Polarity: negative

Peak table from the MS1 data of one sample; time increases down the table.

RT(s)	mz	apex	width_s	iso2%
250	1373.296	1.3e1	3	-
250	577.160	1.1e1	4	-
251	102.947	1.8e1	6	-
251	568.645	9.1e0	3	-
252	183.015	1.2e1	4	-
252	133.017	2.1e1	5	-
252	447.057	1.9e1	5	-
252	469.972	1.8e1	3	-
252	779.275	1.0e1	4	-
253	769.204	4.1e1	3	-
253	507.166	2.7e1	4	-
253	163.042	1.5e1	5	-
253	534.163	1.5e1	4	-
253	771.231	1.0e1	6	-
253	225.042	9.1e0	4	-
253	173.875	9.9e0	3	-
253	135.049	6.9e0	3	-
254	1075.416	1.4e1	3	-
255	492.099	1.1e1	8	-
255	103.926	1.0e1	2	-
255	518.171	4.1e1	5	-
255	480.001	1.1e1	3	-
255	664.158	8.1e0	3	-
256	662.204	3.0e1	4	-
256	744.043	1.3e1	3	-
256	137.009	4.2e1	29	-
256	376.046	2.5e1	4	-
256	777.257	2.2e1	6	-
256	162.897	7.1e0	3	-
257	402.089	4.5e1	4	-
257	700.164	1.5e1	5	-
257	446.992	9.5e0	3	-
257	741.046	9.3e0	4	-
258	479.975	2.6e1	4	-
258	143.034	6.1e0	4	-
258	1361.313	1.6e1	5	-
258	183.012	8.1e0	5	-
259	657.171	3.8e1	5	-
260	564.089	2.2e1	3	-
260	100.932	1.2e1	7	-
261	183.018	1.7e1	6	-
261	134.991	1.2e1	5	-
261	447.047	1.1e1	4	-
261	115.920	1.1e1	3	-
261	101.943	5.1e0	6	-
262	740.222	2.1e1	4	-
262	809.122	6.1e0	5	-
262	825.257	3.7e1	4	-
262	855.170	1.7e1	3	-
262	389.132	5.1e0	3	-
263	826.273	2.4e1	5	-
263	432.193	2.3e1	3	-
263	944.334	1.8e1	5	-
263	630.035	1.5e1	3	-
263	173.872	1.5e1	5	-
263	447.055	1.0e1	3	-
263	665.064	7.5e0	5	-
263	165.899	5.1e0	5	-
263	611.183	2.9e1	3	-
263	119.035	2.0e1	2	-
263	369.092	1.8e1	5	-
263	143.037	1.2e1	2	-
264	101.027	2.2e1	4	-
264	528.120	1.6e1	3	-
264	518.160	1.3e1	4	-
264	697.198	3.2e1	3	-
264	115.925	1.4e1	4	-
264	103.919	1.1e1	7	-
264	183.014	1.0e1	4	-
265	649.175	7.1e0	5	-
265	1342.316	6.1e0	4	-
265	779.279	1.0e1	6	-
265	112.987	5.3e0	7	-
265	1271.444	4.1e0	6	-
266	359.147	3.4e1	2	-
266	510.189	2.6e1	4	-
266	581.189	2.7e1	4	-
266	841.321	1.1e1	4	-
267	118.996	6.1e0	5	-
268	193.048	8.1e0	4	-
268	174.878	7.1e0	4	-
268	829.314	4.2e1	4	-
268	633.262	3.2e1	4	-
268	825.199	8.3e0	4	-
268	162.985	8.1e0	3	-
269	777.269	1.9e1	3	-
269	173.873	9.1e0	4	-
270	580.986	3.2e1	3	-
270	754.015	1.0e1	3	-
271	557.026	2.9e1	2	-
271	451.065	1.9e1	3	-
271	128.929	8.1e0	4	-
271	1009.052	3.1e1	2	-
271	152.897	3.0e1	4	-
271	1013.055	2.9e1	3	-
271	332.018	2.6e1	3	-
271	628.961	1.2e1	4	-
271	993.066	1.2e1	3	-
272	525.057	4.2e1	3	-
272	534.980	2.3e1	4	-
